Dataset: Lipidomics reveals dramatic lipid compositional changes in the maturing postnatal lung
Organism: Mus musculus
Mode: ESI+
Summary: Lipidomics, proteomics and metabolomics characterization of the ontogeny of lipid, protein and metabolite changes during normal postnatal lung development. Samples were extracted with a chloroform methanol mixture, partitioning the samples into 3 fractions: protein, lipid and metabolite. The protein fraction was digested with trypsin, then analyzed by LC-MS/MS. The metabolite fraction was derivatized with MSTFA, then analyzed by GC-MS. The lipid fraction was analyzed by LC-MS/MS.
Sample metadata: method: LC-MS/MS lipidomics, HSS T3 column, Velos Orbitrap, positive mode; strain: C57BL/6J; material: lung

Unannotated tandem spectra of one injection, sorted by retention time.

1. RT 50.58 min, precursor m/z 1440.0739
strong (>30%): 706.5858 734.4760 1086.7000
medium (5-30%): 707.5199 720.5475 722.6368 731.2723 732.6427 735.1758 736.5109 746.4640 748.7121 858.7382 889.6917 893.5417 972.7338 1381.0380
weak (<5%): 710.7069

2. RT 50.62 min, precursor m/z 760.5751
strong (>30%): 183.9783 619.4928 717.4523
medium (5-30%): 184.7782 376.2771 742.5692
weak (<5%): 185.9632 399.2482 504.3379 520.2850 575.4898 607.5522 620.5040 637.4907 701.4170 718.5016

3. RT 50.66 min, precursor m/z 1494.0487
strong (>30%): 706.6121 707.6979 788.6788 789.6726
medium (5-30%): 708.5502 711.5794 721.6340 787.6729 790.4605 852.4712 872.6835 890.3973 892.0601 971.6556 985.8898 1224.0327 1424.2522 1435.1953

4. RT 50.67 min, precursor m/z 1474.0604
strong (>30%): 706.6500 768.0244 768.6885
medium (5-30%): 540.4109 709.6638 718.5618 720.4742 736.1455 782.6379 889.7076 1070.8844 1095.8525 1118.5963 1120.2531 1120.9553 1162.4801 1243.6809 1415.2654

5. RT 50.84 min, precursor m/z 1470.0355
strong (>30%): 706.5226 764.6644
medium (5-30%): 720.6509 763.9029 778.6931 889.6315 1452.0920
weak (<5%): 707.3946 708.5852 782.7988 872.0861 1287.2444 1410.9711

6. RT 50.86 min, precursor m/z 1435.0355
strong (>30%): 146.9805 184.0717 545.4494 546.4534 669.4390 670.4472 728.5165 729.5175
medium (5-30%): 149.9662 184.0394 194.1091 198.0893 215.0055 303.0966 523.4678 524.4717 1233.3539 1262.8423

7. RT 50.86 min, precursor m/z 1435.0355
strong (>30%): 728.5275 729.5336
medium (5-30%): 545.4251 546.4343 669.4243 670.5303 706.5692 720.5572 721.6062
weak (<5%): 523.5981 524.5825 730.5244 889.7153

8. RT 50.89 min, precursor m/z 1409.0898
strong (>30%): 703.5839 706.5447 889.6135
medium (5-30%): 720.5806
weak (<5%): 685.6434 717.6680 886.6945

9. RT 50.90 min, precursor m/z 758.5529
strong (>30%): 183.9963
medium (5-30%): 184.9836 185.9975 398.1969
weak (<5%): 361.2729 699.4701 728.6570 740.4690

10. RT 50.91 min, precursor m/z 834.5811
strong (>30%): 183.9848
medium (5-30%): 184.9844 185.9703 649.5076
weak (<5%): 207.9112 627.6100 707.5576 747.4785

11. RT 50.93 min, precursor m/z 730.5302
strong (>30%): 183.9985 671.4608
medium (5-30%): 547.4797 670.4783

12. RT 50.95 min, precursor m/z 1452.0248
strong (>30%): 706.5935 707.6196 708.5527 745.6473 746.6819 747.6071
medium (5-30%): 703.8666 720.6633 744.5930 759.5413 760.7946 761.6379 792.9570 889.6206 892.4342 1100.4019 1334.2157 1394.0519

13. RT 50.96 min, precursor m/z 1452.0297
strong (>30%): 706.6114 707.5127 708.6515 744.5997 745.5916 746.6263
medium (5-30%): 720.7783 721.6055 722.6622 758.6890 759.6554 760.6184 927.8168 929.7568 1099.2913 1393.0724 1433.8979
weak (<5%): 928.5844

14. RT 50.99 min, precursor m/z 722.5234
strong (>30%): 581.4893
medium (5-30%): 184.0009 539.4953 663.4993
weak (<5%): 582.1932 662.4055 704.5159

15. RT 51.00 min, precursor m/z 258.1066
strong (>30%): 104.0949
medium (5-30%): 184.1518 202.1083 240.1897 241.0838
weak (<5%): 110.1439 169.1456 182.1866 183.2295 216.0778 231.0638

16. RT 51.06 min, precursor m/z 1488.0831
strong (>30%): 706.5453 782.6055
medium (5-30%): 720.5820 796.6593 965.7284
weak (<5%): 732.5653 756.5826 781.9568 783.5310 889.7198 1429.0156

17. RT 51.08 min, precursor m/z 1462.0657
strong (>30%): 706.5403 756.5201
medium (5-30%): 720.5599 729.6309 730.6643 732.5521 733.6431 770.5692 915.5920 916.6779 1403.0497
weak (<5%): 744.6602 746.5566 747.5242 754.5529 889.4567 939.7079

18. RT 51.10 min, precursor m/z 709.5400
strong (>30%): 184.0718 185.0753 186.0760
weak (<5%): 124.9990 187.0797

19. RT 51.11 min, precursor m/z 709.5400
strong (>30%): 184.0410 185.0202 186.0150
medium (5-30%): 187.0020

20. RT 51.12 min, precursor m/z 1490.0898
strong (>30%): 706.5918 707.5638 708.5894 782.5637 783.6185 784.6394
medium (5-30%): 720.5767 721.6118 732.5959 733.6571 734.6617 756.6721 757.6526 758.6399 796.5996 797.5707 890.6650 1431.0874

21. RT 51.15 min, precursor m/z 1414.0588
strong (>30%): 706.5293 707.5094 708.5016
medium (5-30%): 720.5355 721.5356 722.5997 1354.9344
weak (<5%): 889.7218 890.6591 891.6920

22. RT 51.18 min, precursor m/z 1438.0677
strong (>30%): 706.4966 732.5427
medium (5-30%): 720.5213 746.5677 915.5829
weak (<5%): 707.1445 733.6271 889.6515 1379.0692

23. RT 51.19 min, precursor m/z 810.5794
strong (>30%): 184.0718
medium (5-30%): 185.0754 186.0760
weak (<5%): 124.9989 187.0796

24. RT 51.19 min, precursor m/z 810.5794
strong (>30%): 183.9607
medium (5-30%): 184.9675 185.9753 792.5507
weak (<5%): 187.0286 669.6836

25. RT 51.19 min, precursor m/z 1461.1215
strong (>30%): 729.5962 732.5311 915.6014
medium (5-30%): 746.5488
weak (<5%): 711.6596 728.5543 743.6708

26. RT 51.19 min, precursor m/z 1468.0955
strong (>30%): 184.0718
medium (5-30%): 185.0753 186.0762
weak (<5%): 124.9990

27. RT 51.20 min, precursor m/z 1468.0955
strong (>30%): 733.5414 734.5538 735.5581
medium (5-30%): 732.5270 736.5356 747.6182 748.6094 749.5846 918.7285 1409.1205
weak (<5%): 746.7481 750.5688 916.6643 917.7435 919.7135

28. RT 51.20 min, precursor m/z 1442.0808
strong (>30%): 184.0717
medium (5-30%): 124.9989 185.0754 186.0759
weak (<5%): 98.9835 347.7198

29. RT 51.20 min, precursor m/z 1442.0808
strong (>30%): 707.5335 708.5557 709.6246 733.5840 734.5548 735.5562 736.5519
medium (5-30%): 706.5474 710.5617 721.6536 722.5859 723.6334 732.6078 747.7058 748.5890 749.6685 917.7301 1383.1172

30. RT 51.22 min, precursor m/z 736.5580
strong (>30%): 184.0719 185.0754 186.0762
medium (5-30%): 187.0799
weak (<5%): 124.9990

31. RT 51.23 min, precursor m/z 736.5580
strong (>30%): 183.9903 184.9665 185.9839
medium (5-30%): 186.9949 187.9485
weak (<5%): 677.5481 718.5332

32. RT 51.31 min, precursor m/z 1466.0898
strong (>30%): 732.5872 733.5795 734.5698
medium (5-30%): 746.6997 747.5959 748.5830 1407.0238
weak (<5%): 915.7094 916.6370 917.6713

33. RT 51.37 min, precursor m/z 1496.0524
strong (>30%): 732.5586 733.5929 764.5951 765.6232
medium (5-30%): 690.5090 746.5426 747.6353 763.5204 778.4825 806.5320 807.6627 915.7023 916.5826 948.7542 1408.0801 1409.2697 1438.0336 1479.2554

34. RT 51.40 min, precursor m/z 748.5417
strong (>30%): 184.0049 689.5488
medium (5-30%): 565.6544 607.6277 688.8927 730.5181
weak (<5%): 185.0206 198.0099 363.2659 496.2718 564.8805

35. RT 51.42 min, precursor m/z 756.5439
strong (>30%): 183.9684 697.4850
medium (5-30%): 572.7108 573.4692 696.5541 738.5249
weak (<5%): 698.4238

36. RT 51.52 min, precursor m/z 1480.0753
strong (>30%): 732.6122 733.5968 748.5581 749.5500
medium (5-30%): 746.6615 747.7249 762.5944 763.6190 916.6997 931.6417 1421.9797
weak (<5%): 730.6173 731.6704 856.5471 857.5521 915.6841 932.6095

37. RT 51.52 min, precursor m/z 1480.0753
strong (>30%): 732.5249 748.6198
medium (5-30%): 733.6321 746.5638 747.6007 762.5781 856.5099 857.4862 930.6161 931.6331 1421.0189
weak (<5%): 730.6711 734.6617 749.6478 915.6847

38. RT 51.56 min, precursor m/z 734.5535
strong (>30%): 184.0533 185.0238
medium (5-30%): 186.0227

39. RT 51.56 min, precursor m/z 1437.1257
strong (>30%): 705.5636 732.6075 915.6530
medium (5-30%): 704.6274 719.7328 733.5471 734.7136 746.6411 916.7704 917.7483
weak (<5%): 687.7222 703.7067 731.3447 747.7588 914.5547

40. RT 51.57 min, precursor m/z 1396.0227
strong (>30%): 732.6918 733.6777
medium (5-30%): 664.5522 665.5112 706.5361 1337.9240
weak (<5%): 464.3432 496.5211 690.4878 734.8563 747.5747 748.3137 830.6080 836.6111 838.9401 870.6841 916.6788 1309.9020

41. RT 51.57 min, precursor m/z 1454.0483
strong (>30%): 707.6625 721.7363 722.6436 733.5127 748.6257 749.6903 764.7676
medium (5-30%): 662.4878 723.4626 734.7139 746.5385 747.6883 806.4792 856.8196 890.6780 916.7184 1202.7939 1436.9014

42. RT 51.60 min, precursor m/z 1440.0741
strong (>30%): 706.6002 707.5510 708.5543 732.5765 733.5856 734.6284
medium (5-30%): 720.6281 721.5991 722.6334 746.7018 747.5510 748.6155 890.7052 891.6633 915.6554 916.5924 917.6617 1381.0795

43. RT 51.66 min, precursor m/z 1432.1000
strong (>30%): 701.5762 715.6752 727.7224 728.9584 732.5181 746.8090 915.5929
medium (5-30%): 631.5659 651.5118 668.8347 700.4580 704.7036 733.5430 747.5056 817.8416 887.6094 912.6455 913.9484

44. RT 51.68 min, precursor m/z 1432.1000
strong (>30%): 544.6199 700.3469 727.7430 729.7338 732.7484
medium (5-30%): 571.6600 666.6395 668.6427 705.7019 728.7617 730.8596 806.7118 886.9501 910.6488 912.7847 1115.4535 1286.9707 1397.9862

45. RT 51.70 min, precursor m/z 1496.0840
strong (>30%): 732.5370 764.5864
medium (5-30%): 746.6533 778.6143 915.6743 1436.9691
weak (<5%): 763.7023 947.6370

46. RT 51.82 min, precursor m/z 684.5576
strong (>30%): 264.2664 265.2699 266.2734
medium (5-30%): 252.2662 253.2702 282.2769 283.2795 504.5010 506.5162 522.5113 684.5624
weak (<5%): 254.2725 256.2615 284.2833 492.5004 503.4940 521.5146

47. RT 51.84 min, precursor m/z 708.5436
strong (>30%): 184.0719
medium (5-30%): 185.0755 186.0761
weak (<5%): 124.9990

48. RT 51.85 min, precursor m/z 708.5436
strong (>30%): 183.9888 184.9817
medium (5-30%): 186.0072

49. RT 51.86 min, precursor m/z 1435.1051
strong (>30%): 703.5866 732.5508 915.6093
medium (5-30%): 746.5665
weak (<5%): 702.8004 705.6401 706.7141 717.6406 729.6390 730.6086 733.6321 835.7100 886.7148 889.6422

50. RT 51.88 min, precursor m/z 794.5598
strong (>30%): 184.0455 653.5792
medium (5-30%): 624.5974 625.5540 762.5588 776.4968
weak (<5%): 185.0799 196.0505 540.3716 609.5789 611.3163 623.5027 734.7676 735.4707 751.5571

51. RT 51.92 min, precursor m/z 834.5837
strong (>30%): 183.9997
medium (5-30%): 185.0053 186.0455

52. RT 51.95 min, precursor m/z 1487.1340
strong (>30%): 705.6195 782.5726 965.6420
medium (5-30%): 796.5898
weak (<5%): 704.7369 719.6459 754.5728 755.7171 885.6429 888.8304 966.7797 1428.1567

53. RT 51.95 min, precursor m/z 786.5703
strong (>30%): 184.0719 185.0754 186.0761
medium (5-30%): 187.0797
weak (<5%): 124.9990

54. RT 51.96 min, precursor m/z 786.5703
strong (>30%): 184.0055 184.9989 186.0014
medium (5-30%): 187.0305
weak (<5%): 499.4133 500.4254

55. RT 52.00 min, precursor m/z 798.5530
strong (>30%): 184.0780 739.4999 780.5568
medium (5-30%): 412.3025 478.4021 613.6450 615.6204 738.5337 781.5459
weak (<5%): 198.0503 391.3478 496.4284 505.9516 783.6541 788.9424

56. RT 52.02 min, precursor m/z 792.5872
strong (>30%): 183.9974 623.5520
medium (5-30%): 606.8304 607.5757 651.6863
weak (<5%): 605.6115 774.4844

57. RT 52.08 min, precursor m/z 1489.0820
strong (>30%): 706.5628 707.5194 782.5747 783.5688
medium (5-30%): 705.7019 720.5209 721.5197 784.5654 796.6791 797.6039 965.7494 966.7135 967.7207 1430.0730
weak (<5%): 708.1617 798.6232 889.5391 890.6646

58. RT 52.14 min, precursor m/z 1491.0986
strong (>30%): 732.5790 733.5775 758.5825 759.5860
medium (5-30%): 706.5748 708.5784 746.6174 747.6494 772.5769 773.6324 783.5757 784.6187 785.6039 915.6136 941.5680 1432.0962
weak (<5%): 707.6174 942.6271

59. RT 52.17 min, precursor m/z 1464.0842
strong (>30%): 732.5311
medium (5-30%): 706.5569 746.5624 758.5289 915.6450
weak (<5%): 720.7026 733.5068 1405.0575

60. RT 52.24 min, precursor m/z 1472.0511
strong (>30%): 690.3344 706.5660 714.6095 758.6931 766.6224 782.6851 1413.0022 1453.9800
medium (5-30%): 732.4720 733.7192 740.6464 760.3489 767.7477 780.7515 796.6550 873.0135 906.5555 941.2751

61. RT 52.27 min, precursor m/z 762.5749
strong (>30%): 184.0720 185.0756 186.0763
medium (5-30%): 187.0799
weak (<5%): 124.9992

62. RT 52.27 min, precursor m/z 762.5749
strong (>30%): 184.0376 185.0458 186.0188
medium (5-30%): 187.0158
weak (<5%): 621.6482

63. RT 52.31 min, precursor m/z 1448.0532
strong (>30%): 690.5430 758.7020
medium (5-30%): 622.6539 666.4946 680.5274 704.4894 742.4991 759.6333 772.5837 782.6940 872.4777 1387.5972 1389.2048
weak (<5%): 650.4949 1430.1094

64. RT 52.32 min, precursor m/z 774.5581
strong (>30%): 184.0575 715.6119 756.5621
medium (5-30%): 198.1136 385.4080 388.3109 389.2799 390.3720 591.6107 633.6733 714.6442 757.6650
weak (<5%): 386.3361 504.4387 509.3810 573.7479 574.6885 592.5324

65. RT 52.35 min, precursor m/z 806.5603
strong (>30%): 184.0187
medium (5-30%): 746.4297 747.5824
weak (<5%): 621.5541 622.4871 623.5599 650.4922 665.6255 788.6421

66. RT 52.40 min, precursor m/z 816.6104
strong (>30%): 631.5530 675.5463
medium (5-30%): 184.0009 758.5767
weak (<5%): 629.5425 630.6763 676.2476 798.6277

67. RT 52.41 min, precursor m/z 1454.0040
strong (>30%): 623.5243 720.6293 721.6295 722.7812 732.6283 733.5756 734.6361 736.7621 758.5905 764.5859 1407.9211 1436.0720
medium (5-30%): 695.5875 696.5439 747.5477 759.6439 760.7983 1173.2804

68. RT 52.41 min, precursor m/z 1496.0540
strong (>30%): 740.6344 758.6251 766.6390
medium (5-30%): 476.3162 690.7584 732.7476 754.7721 759.4498 778.4563 792.5677 808.6422 1137.9479 1439.2715
weak (<5%): 705.6160 760.8772 765.7295 941.6436 1453.9266

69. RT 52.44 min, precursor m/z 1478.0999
strong (>30%): 720.5728 758.5609
medium (5-30%): 734.5680 772.5984 903.6238 941.6281 1419.0754
weak (<5%): 759.5306

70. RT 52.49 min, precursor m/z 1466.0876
strong (>30%): 706.5413 707.5916 708.6310 758.5918 759.5778 760.5662
medium (5-30%): 721.5983 722.6972 732.5903 733.5925 734.6049 772.7042 773.6457 774.6506 942.6716 943.6705 1407.0596
weak (<5%): 720.6172

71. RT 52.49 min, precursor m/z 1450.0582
strong (>30%): 691.4847 692.5519 758.6689 760.7133
medium (5-30%): 690.5853 717.7981 720.6359 732.6416 733.6285 759.7382 772.5718 773.9147 774.6460 788.6240 915.1268 916.6700 1391.1620 1431.9972

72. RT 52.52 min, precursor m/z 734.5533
strong (>30%): 184.0364
medium (5-30%): 184.9901 186.0177 350.2159 385.3076 716.4910
weak (<5%): 364.2846

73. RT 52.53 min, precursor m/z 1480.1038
strong (>30%): 720.5927 721.5701 722.5643 758.6078 759.5876 760.5920
medium (5-30%): 734.6185 735.6035 736.5807 772.6450 773.6784 774.6581 942.6665 1421.1034
weak (<5%): 904.6262 905.6841 941.6398 943.6803

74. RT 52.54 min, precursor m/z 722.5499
strong (>30%): 184.0718
medium (5-30%): 185.0753 186.0762
weak (<5%): 124.9989
